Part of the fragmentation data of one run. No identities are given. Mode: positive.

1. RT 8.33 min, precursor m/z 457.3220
[159.1163,7]  [162.1356,5]  [163.0800,6]  [173.0613,10]  [187.0760,18]  [189.0903,7]  [191.0666,12]  [191.0790,9]  [193.0854,11]  [203.0700,26]  [209.1342,6]  [213.1350,5]  [229.1186,11]  [233.1208,12]  [234.1371,7]  [247.1284,8]  [249.1454,6]  [259.1328,6]  [261.1596,10]  [281.1917,6]  [283.1698,42]  [283.1930,9]  [284.1619,9]  [284.1778,14]  [295.2025,9]  [297.1790,5]  [301.1790,97]  [302.1854,16]  [337.2197,11]  [355.2239,22]  [384.3179,10]  [407.2923,55]  [408.2924,8]  [425.3058,100]  [426.3066,33]  [427.3095,10]

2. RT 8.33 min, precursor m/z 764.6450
[172.9986,40]  [215.0943,83]  [275.1684,45]  [331.1668,30]  [386.1483,40]  [386.2665,28]  [420.2469,49]  [428.2855,43]  [435.3430,57]  [455.2826,62]  [459.2473,79]  [482.3854,34]  [492.9968,28]  [518.3631,89]  [581.4391,34]  [600.5162,53]  [612.4907,30]  [623.4944,76]  [623.5096,45]  [624.5112,74]  [631.3799,45]  [637.6409,28]  [660.3752,30]  [664.3627,96]  [670.3427,28]  [721.4604,100]  [721.5094,92]  [722.4987,75]  [733.4673,34]  [736.3809,62]  [749.6024,47]  [764.6368,93]

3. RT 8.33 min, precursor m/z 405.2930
[107.0850,18]  [131.0871,42]  [159.0154,16]  [171.0844,16]  [175.1165,18]  [177.1324,16]  [177.1635,23]  [183.1100,39]  [191.1099,18]  [193.0965,20]  [195.2223,41]  [197.1301,53]  [199.1484,49]  [209.1327,72]  [227.1450,18]  [229.1933,17]  [247.1495,65]  [249.1639,73]  [251.1752,18]  [261.1644,51]  [277.1893,28]  [280.1807,23]  [281.2050,30]  [282.1887,27]  [283.1555,25]  [283.1698,20]  [284.1772,21]  [292.2311,18]  [303.2102,18]  [304.2149,28]  [337.2484,24]  [338.2492,61]  [373.2848,100]  [374.2704,17]  [375.3098,48]  [391.3030,28]

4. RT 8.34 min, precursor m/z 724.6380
[133.1021,14]  [135.1162,5]  [147.1115,5]  [149.1322,3]  [191.0704,7]  [193.1898,4]  [259.2414,10]  [260.2425,5]  [261.2614,4]  [268.2605,4]  [269.2704,3]  [276.2684,100]  [277.2719,12]  [286.2772,12]  [291.2719,3]  [294.2759,10]  [320.1152,3]  [320.1292,3]  [397.3105,4]  [544.5090,29]  [545.5187,29]  [546.5101,13]  [546.5384,4]  [562.5194,12]  [683.4252,3]  [685.4349,3]

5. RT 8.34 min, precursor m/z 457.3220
[83.0869,5]  [175.0775,6]  [187.0756,20]  [191.0733,9]  [193.0839,8]  [201.0928,13]  [203.0629,27]  [209.1244,4]  [213.0839,4]  [215.1447,7]  [233.1305,6]  [237.1615,5]  [241.1579,13]  [247.1364,7]  [248.1327,5]  [259.1340,4]  [283.1687,29]  [284.1714,8]  [301.1790,58]  [302.1832,12]  [311.2090,6]  [324.1971,8]  [329.2109,4]  [339.2737,9]  [342.2031,5]  [355.2250,20]  [365.2910,5]  [383.2887,5]  [407.2735,4]  [407.2939,32]  [408.3003,12]  [411.1644,7]  [417.0059,5]  [425.3065,100]  [426.3055,23]  [427.3134,4]

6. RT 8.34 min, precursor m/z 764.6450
[102.1257,36]  [109.0968,42]  [127.1120,22]  [146.0912,31]  [187.0789,23]  [203.0958,28]  [288.0698,27]  [292.0994,50]  [332.1044,19]  [348.1436,28]  [378.3289,20]  [385.1943,22]  [388.1988,22]  [395.2951,18]  [404.2962,18]  [466.9505,18]  [480.3511,33]  [482.3875,23]  [487.3371,18]  [488.3285,88]  [500.3723,79]  [526.5037,24]  [545.4193,29]  [575.5010,49]  [599.4931,33]  [601.5552,27]  [623.4933,53]  [639.5009,44]  [640.4327,51]  [677.5518,23]  [708.4264,22]  [721.4710,83]  [722.4794,21]  [724.4859,23]  [732.2123,46]  [750.1135,100]

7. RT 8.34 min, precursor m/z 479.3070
[89.0615,1]  [133.0860,2]  [177.1159,1]  [242.1521,1]  [283.1747,1]  [283.2738,1]  [284.2896,1]  [336.2467,1]  [338.2552,1]  [389.2542,1]  [393.3199,1]  [410.3325,1]  [423.3664,1]  [444.3563,1]  [444.3874,1]  [445.3686,1]  [462.3447,1]  [462.3693,4]  [462.3930,1]  [463.3256,1]  [463.3724,1]  [464.3987,1]  [468.9498,1]  [479.3134,100]

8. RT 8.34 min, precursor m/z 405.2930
[121.1130,28]  [123.1107,47]  [141.1380,41]  [148.1271,30]  [157.1027,27]  [161.1002,96]  [177.1612,33]  [183.1176,35]  [204.9895,28]  [205.0956,31]  [206.1102,27]  [207.1149,30]  [208.1166,41]  [220.0421,41]  [225.1589,27]  [226.1365,93]  [235.1687,38]  [247.1438,65]  [255.1707,32]  [256.1860,36]  [261.1591,48]  [262.2085,49]  [283.1754,43]  [284.1721,91]  [284.1879,29]  [285.1804,27]  [289.1643,36]  [289.1947,27]  [306.1927,49]  [333.2700,28]  [335.2652,36]  [349.2778,30]  [349.3217,100]  [368.3872,28]  [373.2779,68]  [405.2881,51]

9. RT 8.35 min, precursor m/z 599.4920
[79.0596,7]  [91.0533,15]  [95.0869,9]  [109.0983,7]  [131.0903,7]  [133.1017,9]  [177.1670,8]  [245.2290,12]  [247.2371,9]  [265.2445,7]  [319.2202,7]  [319.2622,10]  [321.2406,100]  [322.2468,13]  [375.3374,7]  [467.3076,8]  [471.3205,7]  [527.4875,11]  [561.4741,7]

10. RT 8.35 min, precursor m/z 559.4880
[95.0837,33]  [105.0686,62]  [107.0876,58]  [109.0994,62]  [110.1102,36]  [119.0828,47]  [121.1027,38]  [124.1224,38]  [131.0792,27]  [136.1193,39]  [147.1174,72]  [151.1513,35]  [161.1303,29]  [163.1496,69]  [164.1129,58]  [165.1255,34]  [198.1304,32]  [235.2443,30]  [243.2126,40]  [245.2237,66]  [253.2519,37]  [261.2238,45]  [276.2640,100]  [279.2285,78]  [280.2404,41]  [281.2229,33]  [286.2788,31]  [361.3066,32]  [363.1463,32]  [448.3544,41]  [513.3859,40]  [517.2525,38]  [521.3441,30]  [528.4045,27]  [541.3901,45]  [553.3212,27]

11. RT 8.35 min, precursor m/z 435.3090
[171.1148,17]  [173.1328,17]  [197.1286,35]  [213.1321,27]  [225.1276,17]  [239.1426,49]  [247.1651,20]  [248.1537,27]  [248.1633,20]  [261.1656,28]  [263.1338,43]  [279.1776,100]  [280.1740,28]  [284.1729,44]  [290.1586,18]  [303.1804,26]  [309.1832,49]  [310.1878,23]  [311.2104,33]  [313.2144,35]  [313.2847,18]  [333.2226,46]  [335.2507,43]  [337.3050,85]  [365.2861,33]  [367.0949,35]  [389.2956,22]  [394.2491,38]  [395.3317,23]  [403.2983,78]  [404.2949,32]  [404.3167,89]  [405.3106,24]  [405.3367,19]  [408.2882,23]  [420.3276,18]

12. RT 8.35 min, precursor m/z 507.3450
[81.0752,5]  [155.1092,6]  [159.1168,10]  [323.2007,2]  [331.1278,4]  [355.2761,4]  [385.1232,3]  [409.2659,2]  [409.3455,3]  [436.2953,3]  [439.3074,3]  [457.3136,15]  [458.2473,3]  [458.3524,2]  [458.8340,3]  [459.3219,2]  [462.3708,2]  [465.2971,2]  [465.3280,9]  [466.3396,6]  [467.2817,9]  [467.3212,26]  [468.3172,8]  [469.3784,8]  [475.3206,2]  [489.3292,2]  [490.0697,3]  [507.3435,100]

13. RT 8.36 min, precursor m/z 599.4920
[97.1032,7]  [109.1004,10]  [133.1035,9]  [135.1185,6]  [149.1362,9]  [237.1593,5]  [245.2307,9]  [262.2570,14]  [263.2395,16]  [265.2657,9]  [319.2314,6]  [321.2408,100]  [321.2838,9]  [322.2483,12]  [339.2794,6]  [491.4629,11]  [527.4800,9]  [545.4955,8]

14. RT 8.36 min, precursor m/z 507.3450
[97.1025,5]  [135.1130,2]  [226.1607,2]  [234.0374,3]  [254.1153,2]  [257.2149,3]  [310.1733,2]  [311.2927,3]  [424.1581,3]  [463.1792,2]  [465.2600,2]  [465.3240,5]  [466.3526,2]  [466.4774,2]  [467.2155,3]  [467.3148,13]  [469.3354,4]  [507.3443,100]

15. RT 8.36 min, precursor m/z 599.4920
[93.0712,11]  [95.0877,5]  [109.1024,8]  [147.1220,5]  [149.1268,10]  [149.1366,6]  [214.1657,8]  [313.2594,5]  [321.2386,100]  [322.2444,16]  [339.2762,10]  [392.2668,5]  [545.4886,6]  [555.4011,5]

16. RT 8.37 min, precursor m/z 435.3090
[107.0878,42]  [139.1073,45]  [153.0929,25]  [155.0680,30]  [169.1077,78]  [185.0990,27]  [211.1146,58]  [214.8667,33]  [227.1021,25]  [239.1386,52]  [241.1587,30]  [251.1405,40]  [277.1565,40]  [277.1689,33]  [278.1613,100]  [279.1750,56]  [281.1522,53]  [294.1609,28]  [302.1974,52]  [305.1867,31]  [309.1731,88]  [309.1881,58]  [311.1891,26]  [319.2122,43]  [338.1937,75]  [373.2904,29]  [375.3059,79]  [391.3032,25]  [395.3401,30]  [403.2967,39]  [404.3099,97]  [405.2856,30]  [405.3013,34]  [405.3193,25]  [417.4167,28]  [420.3091,36]

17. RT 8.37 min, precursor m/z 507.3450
[89.0613,4]  [97.0649,2]  [172.1121,6]  [211.1382,4]  [217.0657,3]  [283.1759,2]  [307.2033,2]  [338.1680,2]  [370.2737,3]  [389.2769,2]  [408.3033,3]  [426.2823,2]  [444.3666,2]  [453.2527,2]  [459.3457,3]  [460.2236,2]  [466.3328,2]  [467.2986,4]  [467.3190,4]  [468.3108,4]  [468.3324,3]  [475.3001,2]  [490.3845,2]  [492.8301,2]  [494.4337,2]  [507.3434,100]

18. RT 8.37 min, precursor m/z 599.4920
[97.1012,5]  [105.0704,5]  [133.1016,5]  [162.1335,5]  [163.1436,8]  [263.2372,15]  [265.2556,9]  [319.2207,18]  [321.2372,100]  [322.2479,26]  [339.2840,6]  [377.3187,9]  [545.4672,6]

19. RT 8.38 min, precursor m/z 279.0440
[81.0691,15]  [96.0853,4]  [123.1106,4]  [128.1044,4]  [131.0833,5]  [137.0575,4]  [137.1403,4]  [149.1357,9]  [151.1450,4]  [159.1125,4]  [193.0413,4]  [193.0974,5]  [197.1293,5]  [201.0458,100]  [202.0477,12]  [209.1460,4]  [217.1032,5]  [237.1251,9]  [248.1488,4]  [264.1599,8]

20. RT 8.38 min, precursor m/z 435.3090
[83.0875,17]  [108.0902,15]  [135.0947,16]  [185.1457,15]  [187.1094,45]  [191.1838,17]  [197.1262,23]  [203.1415,20]  [209.1258,15]  [225.1647,17]  [233.1743,29]  [239.1713,18]  [240.1451,26]  [250.1722,17]  [251.1323,16]  [252.1495,32]  [253.1738,17]  [259.1726,17]  [277.1663,20]  [279.1777,100]  [293.1852,41]  [295.1711,20]  [300.1557,20]  [309.1837,24]  [315.1625,15]  [337.2290,16]  [338.2256,15]  [341.1885,37]  [357.1496,24]  [367.0930,18]  [371.2655,17]  [372.2933,19]  [373.2964,17]  [394.2956,19]  [403.3072,18]  [404.3102,54]

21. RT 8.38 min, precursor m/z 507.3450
[81.0648,3]  [95.0879,3]  [122.9803,2]  [136.1250,3]  [147.1184,2]  [204.0862,3]  [252.0834,4]  [276.1215,3]  [281.0518,2]  [310.1373,2]  [320.0689,3]  [331.1861,3]  [365.1998,3]  [381.1068,3]  [424.1476,2]  [435.1371,3]  [450.3442,2]  [459.3188,3]  [465.2886,4]  [466.3214,3]  [467.2996,2]  [467.3326,2]  [468.3334,3]  [490.3354,4]  [507.3423,100]

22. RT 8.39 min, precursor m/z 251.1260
[52.8987,17]  [71.9950,27]  [73.0629,16]  [92.0267,13]  [142.0739,16]  [143.0696,32]  [155.0841,22]  [157.1043,31]  [159.1053,14]  [168.0783,13]  [170.1142,25]  [174.2043,17]  [183.1165,22]  [187.1439,15]  [195.1054,22]  [195.1158,98]  [196.1203,22]  [197.1308,19]  [209.1395,20]  [222.1353,16]  [223.1458,13]  [224.1660,14]  [236.1548,22]  [237.1636,100]  [238.1722,26]

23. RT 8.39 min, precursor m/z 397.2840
[69.0653,20]  [109.0575,38]  [134.1042,28]  [157.1000,38]  [159.0834,23]  [161.0990,18]  [162.1374,22]  [196.1149,17]  [199.1381,61]  [205.1348,20]  [213.1229,40]  [213.1573,17]  [214.1477,17]  [217.1581,21]  [231.1442,28]  [233.0812,70]  [241.1873,45]  [245.1436,18]  [267.1687,19]  [269.0684,17]  [270.1953,18]  [272.1727,60]  [281.1856,64]  [283.0550,20]  [355.1641,21]  [359.3307,28]  [378.3174,37]  [380.3384,17]  [381.3380,100]

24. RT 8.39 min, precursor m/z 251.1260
[105.0631,8]  [131.0787,6]  [143.0860,8]  [155.0810,6]  [157.0951,6]  [159.1096,8]  [160.1267,8]  [167.0911,6]  [169.1034,6]  [171.1105,13]  [177.9896,10]  [181.1017,12]  [182.1049,12]  [183.1199,33]  [185.1248,15]  [185.1392,6]  [186.1521,10]  [195.1130,100]  [196.1220,13]  [197.1245,25]  [208.1261,9]  [209.1163,6]  [209.1308,36]  [210.1315,8]  [211.1368,6]  [220.0888,15]  [224.1475,16]  [225.1711,38]  [229.1219,9]  [234.2226,8]  [235.1389,6]  [236.1153,6]  [236.1527,35]  [237.1676,48]  [238.1692,9]  [248.1420,8]

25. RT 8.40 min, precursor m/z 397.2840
[85.0668,17]  [85.1026,27]  [94.0766,21]  [107.1139,20]  [131.0843,32]  [133.1059,23]  [145.1112,21]  [161.0930,21]  [179.1118,17]  [179.1220,9]  [189.1312,34]  [195.1247,20]  [203.1041,34]  [227.1448,100]  [228.1699,32]  [235.2421,16]  [255.1909,15]  [259.0163,12]  [263.1025,18]  [263.2271,21]  [271.2042,23]  [281.2251,12]  [335.2843,23]  [342.0732,19]  [347.2584,12]  [364.3202,17]  [379.2866,22]  [383.3230,22]

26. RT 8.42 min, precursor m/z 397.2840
[91.0556,90]  [107.0815,66]  [109.1029,73]  [109.1111,57]  [143.0855,100]  [159.1180,37]  [162.0743,79]  [166.1680,50]  [171.0821,50]  [171.1254,95]  [175.1462,34]  [179.1015,47]  [183.1133,40]  [229.2025,37]  [239.1280,40]  [253.1542,58]  [257.1744,55]  [257.2200,66]  [259.1454,37]  [271.1637,39]  [272.1714,74]  [279.1718,42]  [283.2338,82]  [284.2522,37]  [298.2690,37]  [309.2131,37]  [314.1070,37]  [338.1315,63]  [339.8200,55]  [347.1021,50]  [350.2856,39]  [355.3691,50]  [357.1100,42]  [366.2858,34]  [379.3382,61]  [394.1591,47]

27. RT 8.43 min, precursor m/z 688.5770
[351.2497,100]  [352.2537,23]  [407.2776,45]  [408.2812,16]

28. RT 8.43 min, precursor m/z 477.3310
[69.0684,20]  [155.0870,20]  [183.1171,18]  [210.1390,22]  [219.1178,18]  [221.1315,16]  [222.1369,28]  [227.1125,20]  [235.1485,15]  [265.1229,40]  [275.1789,100]  [309.2661,19]  [319.1690,57]  [320.1620,29]  [320.1747,34]  [321.1837,54]  [336.2754,21]  [338.2466,17]  [373.2954,20]  [401.3052,50]  [401.3238,99]  [402.3214,69]  [403.2479,20]  [405.2760,18]  [419.3344,22]  [428.3023,20]  [445.2969,80]  [445.3148,22]  [445.3441,20]  [446.3062,27]  [446.3246,30]  [451.0987,20]  [462.3319,17]  [462.3782,49]  [463.3864,16]  [477.3333,68]

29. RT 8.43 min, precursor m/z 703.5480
[247.0541,11]  [270.0706,100]  [271.0800,20]  [294.2284,7]  [321.2247,15]  [330.1644,15]  [356.0716,9]  [357.0611,7]  [359.0789,8]  [377.3390,11]  [386.6782,6]  [397.3367,6]  [407.2815,14]  [426.3148,11]  [444.3372,7]  [489.4162,6]  [498.5545,7]  [508.3818,7]  [535.3370,7]  [550.0925,8]  [552.3285,13]  [562.4091,6]  [572.3567,21]  [581.4532,7]  [603.5842,15]  [613.5134,6]  [621.8783,15]  [661.4438,7]  [662.1683,9]  [664.3957,67]  [665.4133,45]  [687.5869,12]  [693.5477,6]  [703.5508,36]

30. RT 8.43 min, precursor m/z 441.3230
[88.0401,23]  [105.0682,36]  [109.0755,23]  [143.0839,22]  [159.1129,27]  [173.0998,41]  [189.1614,53]  [197.1354,33]  [201.1658,51]  [215.1741,26]  [217.2015,28]  [239.1461,30]  [239.1862,77]  [247.1996,57]  [267.1764,35]  [271.1713,65]  [283.1572,37]  [283.1663,68]  [283.2520,26]  [285.1805,31]  [294.8993,72]  [297.1499,30]  [297.1897,30]  [309.2293,44]  [315.1986,33]  [317.2298,41]  [359.2736,100]  [365.2711,35]  [371.2557,48]  [397.3257,36]  [401.3275,37]  [410.3221,52]  [414.0710,26]  [423.3269,28]  [423.3701,37]  [425.3078,88]

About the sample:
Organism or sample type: Lecanicillium psalliotae
Instrument: Xevo TQ MS
Run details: strain: H35; medium: brown rice
Project: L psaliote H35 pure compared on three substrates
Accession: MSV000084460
